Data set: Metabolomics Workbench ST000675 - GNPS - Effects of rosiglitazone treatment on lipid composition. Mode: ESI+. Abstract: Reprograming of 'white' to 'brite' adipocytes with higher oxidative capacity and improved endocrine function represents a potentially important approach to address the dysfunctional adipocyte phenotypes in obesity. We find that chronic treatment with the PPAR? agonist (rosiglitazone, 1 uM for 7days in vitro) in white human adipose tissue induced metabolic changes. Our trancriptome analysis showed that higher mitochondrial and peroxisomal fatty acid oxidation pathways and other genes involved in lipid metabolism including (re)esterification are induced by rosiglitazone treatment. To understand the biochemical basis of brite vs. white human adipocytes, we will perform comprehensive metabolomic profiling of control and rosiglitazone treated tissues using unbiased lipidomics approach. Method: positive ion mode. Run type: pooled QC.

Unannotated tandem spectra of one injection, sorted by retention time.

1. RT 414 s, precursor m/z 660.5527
|MZ|RA|
|---|---|
|229.1480|8|
|313.2667|19|
|467.3693|248|
|625.5098|55|
|660.5504|1000|

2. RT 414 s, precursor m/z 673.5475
|MZ|RA|
|---|---|
|59.0631|230|
|309.2831|50|
|378.2816|55|
|383.3024|55|
|384.3165|55|
|411.3340|34|
|522.4619|155|
|550.4972|53|
|638.5102|57|
|673.5446|1000|

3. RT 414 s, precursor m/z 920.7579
|MZ|RA|
|---|---|
|589.4753|92|
|591.5040|81|
|605.4739|92|
|611.4701|156|
|629.4763|188|
|743.5750|68|
|767.6249|84|
|849.6982|135|
|867.7026|1000|
|885.7161|575|

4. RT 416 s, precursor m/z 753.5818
|MZ|RA|
|---|---|
|292.3008|89|
|363.2892|962|
|364.2935|958|
|389.3045|223|
|390.2782|783|
|391.2806|519|
|486.3113|91|
|611.5501|123|
|612.5396|1000|
|735.5419|157|

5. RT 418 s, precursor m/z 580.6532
|MZ|RA|
|---|---|
|59.0642|274|
|233.1909|343|
|307.2192|157|
|313.2753|1000|
|507.4284|162|
|517.4718|123|
|545.4614|456|
|547.4797|126|
|563.4642|448|
|563.5106|128|

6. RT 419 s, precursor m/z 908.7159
|MZ|RA|
|---|---|
|547.4833|51|
|563.4727|101|
|582.5079|56|
|601.4350|42|
|605.4844|64|
|617.4390|112|
|839.6906|58|
|855.6685|74|
|873.6795|70|
|908.7166|1000|

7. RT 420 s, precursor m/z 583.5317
|MZ|RA|
|---|---|
|285.2421|132|
|286.2470|114|
|311.2590|72|
|312.2617|87|
|337.2744|75|
|338.2776|149|
|340.2936|20|
|547.4720|24|
|548.4750|1000|
|566.4835|43|

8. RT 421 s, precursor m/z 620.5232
|MZ|RA|
|---|---|
|321.2464|80|
|323.2688|48|
|325.2721|348|
|335.2631|409|
|337.2684|98|
|339.2928|82|
|537.2626|144|
|585.4880|826|
|603.5017|474|
|620.5159|1000|

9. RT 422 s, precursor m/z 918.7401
|MZ|RA|
|---|---|
|264.2704|106|
|576.5703|633|
|589.4802|184|
|591.4922|89|
|603.4532|115|
|627.4589|223|
|865.6774|100|
|883.6983|1000|
|900.6782|577|
|901.7062|86|

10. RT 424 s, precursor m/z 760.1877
|MZ|RA|
|---|---|
|86.0982|14|
|124.9997|28|
|184.0735|1000|
|185.0775|14|
|741.6272|27|

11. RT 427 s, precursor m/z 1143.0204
|MZ|RA|
|---|---|
|264.2667|84|
|282.2823|13|
|309.2789|10|
|323.2556|10|
|516.5150|53|
|534.5219|1000|
|552.5340|813|
|590.4888|69|
|591.4901|63|
|1143.0189|112|

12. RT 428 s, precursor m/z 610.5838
|MZ|RA|
|---|---|
|311.2576|88|
|312.2613|141|
|313.2661|124|
|314.2782|65|
|337.2712|119|
|338.2755|191|
|339.2803|124|
|575.4937|1000|
|593.5016|218|
|610.5807|154|

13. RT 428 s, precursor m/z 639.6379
|MZ|RA|
|---|---|
|88.1143|301|
|264.2717|118|
|510.1882|327|
|534.5099|179|
|534.5276|120|
|622.2858|267|
|622.3145|1000|
|622.3526|206|
|622.4286|103|
|639.6380|973|

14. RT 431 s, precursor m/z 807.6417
|MZ|RA|
|---|---|
|508.3770|11|
|579.5352|132|
|618.5027|10|
|624.5694|114|
|720.5494|100|
|720.5981|12|
|748.5582|152|
|790.6100|12|
|790.6415|34|
|807.6361|1000|

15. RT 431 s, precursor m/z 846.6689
|MZ|RA|
|---|---|
|184.0736|157|
|547.4888|13|
|573.4778|16|
|575.4965|21|
|661.5987|40|
|661.6218|17|
|788.6127|1000|
|828.6650|37|
|829.6515|23|
|846.6563|435|

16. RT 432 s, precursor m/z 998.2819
|MZ|RA|
|---|---|
|266.9970|25|
|281.0512|62|
|341.0203|64|
|355.0703|158|
|371.1029|144|
|429.0881|119|
|445.1210|114|
|503.1103|64|
|963.2496|71|
|998.2891|1000|

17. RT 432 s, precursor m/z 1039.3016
|MZ|RA|
|---|---|
|59.0619|113|
|133.0857|28|
|283.2637|247|
|309.2817|588|
|310.2869|187|
|353.3140|92|
|1039.2882|1000|

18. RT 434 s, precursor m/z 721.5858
|MZ|RA|
|---|---|
|253.2514|10|
|579.5337|107|
|580.5363|1000|

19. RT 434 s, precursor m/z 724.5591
|MZ|RA|
|---|---|
|411.3503|200|
|451.3394|219|
|580.5361|743|
|581.5294|430|
|581.5517|152|
|582.5362|145|
|583.5517|1000|
|591.5015|352|
|689.5702|570|
|724.5542|979|

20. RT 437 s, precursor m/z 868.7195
|MZ|RA|
|---|---|
|467.3708|460|
|521.4573|442|
|547.4813|434|
|577.4498|603|
|683.6015|1000|
|733.5980|519|
|799.6759|777|
|815.6722|816|
|833.6585|479|
|850.6766|671|

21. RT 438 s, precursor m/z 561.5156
|MZ|RA|
|---|---|
|285.2400|75|
|286.2469|175|
|287.2501|179|
|288.2523|93|
|313.2748|71|
|314.2780|201|
|315.2821|227|
|316.2823|145|
|526.4799|1000|
|544.4969|62|

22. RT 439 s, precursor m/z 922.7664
|MZ|RA|
|---|---|
|575.5052|173|
|591.4946|131|
|613.4793|243|
|631.4870|221|
|755.6127|155|
|769.6380|122|
|787.6404|123|
|851.7094|261|
|869.7153|1000|
|887.7198|455|

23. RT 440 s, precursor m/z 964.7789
|MZ|RA|
|---|---|
|613.4803|29|
|615.4953|33|
|619.5237|30|
|631.4976|36|
|640.6198|61|
|877.7159|34|
|895.7394|84|
|911.7305|107|
|929.7368|39|
|964.7752|1000|

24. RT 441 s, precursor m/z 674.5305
|MZ|RA|
|---|---|
|313.2729|161|
|377.2655|164|
|379.2881|187|
|589.4850|160|
|592.4943|124|
|597.4794|261|
|612.4567|75|
|657.4875|98|
|657.5266|124|
|674.5291|1000|

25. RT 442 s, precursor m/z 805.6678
|MZ|RA|
|---|---|
|184.0731|236|
|393.2870|22|
|444.3185|37|
|507.3747|29|
|601.5260|27|
|606.5508|41|
|620.5704|22|
|664.5722|29|
|788.6357|29|
|805.6736|1000|

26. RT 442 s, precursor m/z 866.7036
|MZ|RA|
|---|---|
|184.0730|473|
|547.4026|380|
|549.4164|403|
|559.4357|846|
|563.4742|614|
|575.4353|901|
|605.5313|491|
|681.5776|397|
|813.6514|1000|
|831.6764|819|

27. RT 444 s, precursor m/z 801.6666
|MZ|RA|
|---|---|
|184.0738|203|
|185.0756|54|
|186.0742|16|
|219.1757|56|
|468.3819|15|
|589.4846|17|
|660.5705|24|
|727.5329|19|
|766.6265|21|
|801.6687|1000|

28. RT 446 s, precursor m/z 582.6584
|MZ|RA|
|---|---|
|59.0664|85|
|165.0927|146|
|285.2422|250|
|311.2606|485|
|337.2746|556|
|547.4696|1000|
|547.5059|116|
|547.5538|194|
|549.4940|194|
|565.4843|492|

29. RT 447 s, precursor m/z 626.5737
|MZ|RA|
|---|---|
|59.0640|286|
|327.2531|262|
|328.2541|470|
|329.2588|358|
|380.2896|234|
|408.3173|622|
|409.3209|615|
|520.4426|408|
|521.4457|1000|
|549.4822|407|

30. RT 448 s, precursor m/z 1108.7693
|MZ|RA|
|---|---|
|264.2671|83|
|586.5953|67|
|604.6010|604|
|622.6199|172|
|766.6555|39|
|928.6716|23|
|928.7078|177|
|946.7028|104|
|1090.7574|684|
|1108.7615|1000|

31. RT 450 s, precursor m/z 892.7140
|MZ|RA|
|---|---|
|277.2162|55|
|547.4716|100|
|563.4664|215|
|585.4540|97|
|589.4827|130|
|601.4463|172|
|839.6754|57|
|841.6904|161|
|857.6858|228|
|892.7159|1000|

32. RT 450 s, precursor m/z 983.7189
|MZ|RA|
|---|---|
|227.1982|42|
|309.2798|106|
|353.3003|8|
|564.4406|10|
|839.5737|5|
|839.6248|7|
|881.6209|5|
|948.7003|23|
|975.1864|27|
|983.7082|1000|

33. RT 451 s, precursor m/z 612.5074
|MZ|RA|
|---|---|
|313.2737|280|
|314.2781|430|
|315.2811|276|
|337.2745|198|
|338.2784|391|
|339.2817|320|
|340.2941|47|
|576.5070|75|
|577.5095|1000|
|595.5212|96|

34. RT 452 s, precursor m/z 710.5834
|MZ|RA|
|---|---|
|437.3285|206|
|493.4008|136|
|497.2641|147|
|521.4586|188|
|549.4873|219|
|553.3344|141|
|609.4001|155|
|664.4623|169|
|665.4549|759|
|710.5765|1000|

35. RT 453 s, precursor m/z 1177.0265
|MZ|RA|
|---|---|
|263.2379|42|
|311.2603|61|
|313.2733|301|
|331.2785|30|
|337.2715|226|
|549.4869|376|
|575.5057|608|
|584.5242|168|
|593.5083|103|
|610.5401|1000|

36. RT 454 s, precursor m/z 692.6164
|MZ|RA|
|---|---|
|100.1131|288|
|319.1920|124|
|320.1968|182|
|375.2225|60|
|376.2234|94|
|577.4927|29|
|577.5186|369|
|631.4609|35|
|632.4600|304|
|692.6155|1000|

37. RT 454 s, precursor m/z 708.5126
|MZ|RA|
|---|---|
|411.3139|61|
|435.3073|133|
|439.1996|97|
|495.2649|292|
|495.3079|23|
|551.3236|432|
|575.4944|206|
|607.3882|493|
|663.4500|867|
|708.5103|1000|

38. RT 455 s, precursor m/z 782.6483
|MZ|RA|
|---|---|
|227.1270|114|
|390.3084|62|
|391.3110|50|
|483.3674|244|
|491.3709|126|
|509.3823|437|
|577.5176|244|
|641.5831|117|
|747.6091|385|
|782.6399|1000|

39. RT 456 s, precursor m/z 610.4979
|MZ|RA|
|---|---|
|239.2371|17|
|245.2271|18|
|263.2377|43|
|311.2584|34|
|313.2738|443|
|337.2739|379|
|339.2897|44|
|575.5005|1000|
|593.5141|52|

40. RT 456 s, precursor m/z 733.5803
|MZ|RA|
|---|---|
|339.2843|88|
|340.2937|184|
|341.2945|168|
|342.2960|54|
|393.2958|92|
|394.2968|88|
|395.2945|25|
|592.5629|230|
|673.4771|27|
|733.5861|1000|

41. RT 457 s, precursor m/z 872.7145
|MZ|RA|
|---|---|
|184.0754|21|
|309.2782|114|
|575.5035|24|
|599.4974|42|
|687.6279|146|
|814.6838|91|
|837.6451|23|
|854.6688|27|
|854.7009|22|
|872.7025|1000|

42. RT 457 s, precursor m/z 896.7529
|MZ|RA|
|---|---|
|463.3403|85|
|467.3757|124|
|547.4722|124|
|575.4996|118|
|587.4712|136|
|733.5955|69|
|825.7038|78|
|827.7101|356|
|843.7022|171|
|896.7407|1000|

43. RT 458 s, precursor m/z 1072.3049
|MZ|RA|
|---|---|
|281.0501|55|
|341.0188|70|
|355.0699|180|
|371.0990|150|
|429.0874|109|
|445.1149|104|
|503.1065|63|
|577.1206|42|
|1037.2648|128|
|1072.3041|1000|

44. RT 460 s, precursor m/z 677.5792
|MZ|RA|
|---|---|
|59.0640|1000|
|263.2402|94|
|379.2837|720|
|380.2890|969|
|382.3034|98|
|490.3958|148|
|579.5302|284|
|600.5042|516|
|642.5222|72|
|660.5262|455|

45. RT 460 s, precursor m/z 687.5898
|MZ|RA|
|---|---|
|69.0473|72|
|313.2538|90|
|314.2603|85|
|339.2887|265|
|340.2923|259|
|387.2966|141|
|388.2924|180|
|496.4387|93|
|652.5340|747|
|670.5481|1000|

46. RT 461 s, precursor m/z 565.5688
|MZ|RA|
|---|---|
|281.2965|67|
|282.2784|289|
|283.3163|34|
|299.3018|88|
|309.3286|77|
|310.3050|259|
|327.3347|82|
|327.3499|34|
|547.5509|75|
|565.5644|1000|

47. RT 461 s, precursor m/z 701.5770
|MZ|RA|
|---|---|
|69.0482|36|
|338.2623|39|
|379.2622|42|
|379.3007|83|
|496.4439|143|
|552.5005|75|
|581.5338|52|
|603.5102|105|
|641.4984|135|
|701.5766|1000|

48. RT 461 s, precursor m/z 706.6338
|MZ|RA|
|---|---|
|88.0762|27|
|88.1143|483|
|100.1145|26|
|227.1963|11|
|334.1676|22|
|646.4266|34|
|671.5958|15|
|689.5211|12|
|689.6119|15|
|706.6284|1000|

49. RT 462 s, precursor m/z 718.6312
|MZ|RA|
|---|---|
|59.0639|46|
|100.1135|343|
|319.1971|66|
|320.2006|81|
|327.2883|80|
|392.2980|49|
|577.5140|69|
|603.5334|381|
|658.4722|209|
|718.6285|1000|

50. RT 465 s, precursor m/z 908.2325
|MZ|RA|
|---|---|
|223.0652|31|
|266.9980|47|
|281.0515|103|
|341.0206|99|
|355.0704|253|
|371.1031|248|
|429.0891|101|
|445.1215|153|
|854.7257|785|
|908.2390|1000|

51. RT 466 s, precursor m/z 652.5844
|MZ|RA|
|---|---|
|59.0654|17|
|88.1112|21|
|589.5634|21|
|592.4988|11|
|635.5499|100|
|652.5853|1000|

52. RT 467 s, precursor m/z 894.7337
|MZ|RA|
|---|---|
|549.4861|131|
|563.4672|96|
|587.4636|71|
|591.4942|77|
|603.4601|141|
|605.4689|40|
|841.6964|89|
|843.7071|48|
|859.6974|124|
|894.7328|1000|

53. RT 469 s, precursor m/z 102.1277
|MZ|RA|
|---|---|
|57.0728|13|
|58.0692|104|
|60.0482|612|
|60.0847|147|
|72.0831|12|
|74.0992|71|
|102.1296|1000|

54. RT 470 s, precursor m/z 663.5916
|MZ|RA|
|---|---|
|313.2740|228|
|314.2769|192|
|339.2885|166|
|340.2940|136|
|364.2908|115|
|389.3020|123|
|390.3118|184|
|495.2628|108|
|628.5351|1000|
|646.5453|823|

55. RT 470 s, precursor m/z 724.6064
|MZ|RA|
|---|---|
|425.3231|104|
|451.3399|329|
|453.3565|181|
|479.3686|128|
|547.4769|72|
|549.4857|277|
|575.5062|63|
|577.5156|61|
|591.4951|48|
|724.6020|1000|

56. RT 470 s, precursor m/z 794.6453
|MZ|RA|
|---|---|
|425.3002|81|
|497.3373|122|
|521.3813|1000|
|551.5027|404|
|575.4980|142|
|577.5111|130|
|603.5382|104|
|759.6146|219|
|777.5971|135|
|777.6349|78|

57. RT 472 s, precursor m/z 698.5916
|MZ|RA|
|---|---|
|313.2740|58|
|339.2897|71|
|381.2997|224|
|399.3059|38|
|407.3108|40|
|425.3250|93|
|551.5032|54|
|577.5176|1000|
|579.5300|48|
|698.5871|720|

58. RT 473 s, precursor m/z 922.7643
|MZ|RA|
|---|---|
|575.5023|98|
|591.4961|122|
|593.5015|72|
|613.4836|59|
|631.4870|123|
|853.7152|105|
|869.7212|134|
|871.7249|94|
|887.7234|208|
|922.7583|1000|

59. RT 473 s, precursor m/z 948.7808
|MZ|RA|
|---|---|
|493.3887|65|
|601.5155|75|
|615.5027|56|
|629.4731|73|
|631.4891|80|
|813.6577|62|
|879.7404|140|
|895.7378|186|
|913.7422|189|
|948.7838|1000|

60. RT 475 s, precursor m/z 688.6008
|MZ|RA|
|---|---|
|203.1778|33|
|217.1973|38|
|297.2575|85|
|315.2664|160|
|339.2878|751|
|389.3050|478|
|391.3215|57|
|465.3958|138|
|653.5474|391|
|671.5580|1000|
